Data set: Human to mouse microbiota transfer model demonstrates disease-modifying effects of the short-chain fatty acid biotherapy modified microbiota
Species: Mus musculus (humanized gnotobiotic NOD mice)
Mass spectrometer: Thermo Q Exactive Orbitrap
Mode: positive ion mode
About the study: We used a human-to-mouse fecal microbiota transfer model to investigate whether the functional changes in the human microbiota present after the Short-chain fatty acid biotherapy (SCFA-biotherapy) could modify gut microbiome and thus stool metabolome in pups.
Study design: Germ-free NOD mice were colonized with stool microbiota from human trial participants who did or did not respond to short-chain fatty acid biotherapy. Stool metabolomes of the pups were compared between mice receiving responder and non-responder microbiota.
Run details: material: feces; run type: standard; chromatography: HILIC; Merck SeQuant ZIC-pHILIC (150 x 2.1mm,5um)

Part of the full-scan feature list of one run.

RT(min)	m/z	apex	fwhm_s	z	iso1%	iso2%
0.13	340.3291	1.3e5	9	-	-	-
0.13	340.1780	1.1e5	7	-	-	-
0.17	103.0867	2.2e5	6	-	-	-
0.23	340.3158	8.8e4	9	-	-	-
0.54	340.2941	1.1e5	20	-	-	-
0.57	85.0761	1.6e5	4	-	-	-
0.59	103.0867	4.2e5	5	-	-	-
0.69	340.3159	9.7e4	26	-	-	-
0.70	103.0867	2.1e5	4	-	-	-
0.70	110.0714	1.3e5	6	-	-	-
0.85	340.3272	1.5e5	8	-	-	-
0.85	340.1803	1.3e5	11	-	-	-
0.88	103.0867	2.4e5	9	-	-	-
0.88	98.0713	2.3e5	4	-	-	-
1.00	340.1922	1.0e5	21	-	-	-
1.04	340.2036	9.0e4	14	-	-	-
1.16	103.0867	2.0e5	4	-	-	-
1.32	98.0714	4.1e5	4	-	-	-
1.32	101.0711	2.4e5	6	-	-	-
1.32	137.0822	1.2e5	6	-	-	-
1.32	117.0661	1.2e5	4	-	-	-
1.32	126.0664	1.2e5	5	-	-	-
1.34	110.0715	1.6e5	9	-	-	-
1.34	340.2942	1.1e5	18	-	-	-
1.35	103.0868	3.9e5	4	-	-	-
1.35	128.0821	1.4e5	6	-	-	-
1.35	340.1924	1.1e5	15	-	-	-
1.43	340.1900	1.5e5	5	2	40	-
1.43	453.2383	9.7e4	15	-	-	-
1.43	227.1389	9.3e4	29	-	-	-
1.65	103.0868	1.9e5	6	-	-	-
1.66	137.0823	1.2e5	4	-	-	-
1.66	340.3282	1.1e5	20	2	38	-
1.74	103.0868	2.4e5	6	-	-	-
1.84	340.1935	1.1e5	10	-	-	-
1.91	103.0867	2.8e5	4	-	-	-
2.07	340.2942	1.2e5	19	-	-	-
2.08	340.2262	1.4e5	123	-	-	-
2.10	213.1781	8.8e4	75	-	-	-
2.12	343.3076	1.3e5	12	-	-	-
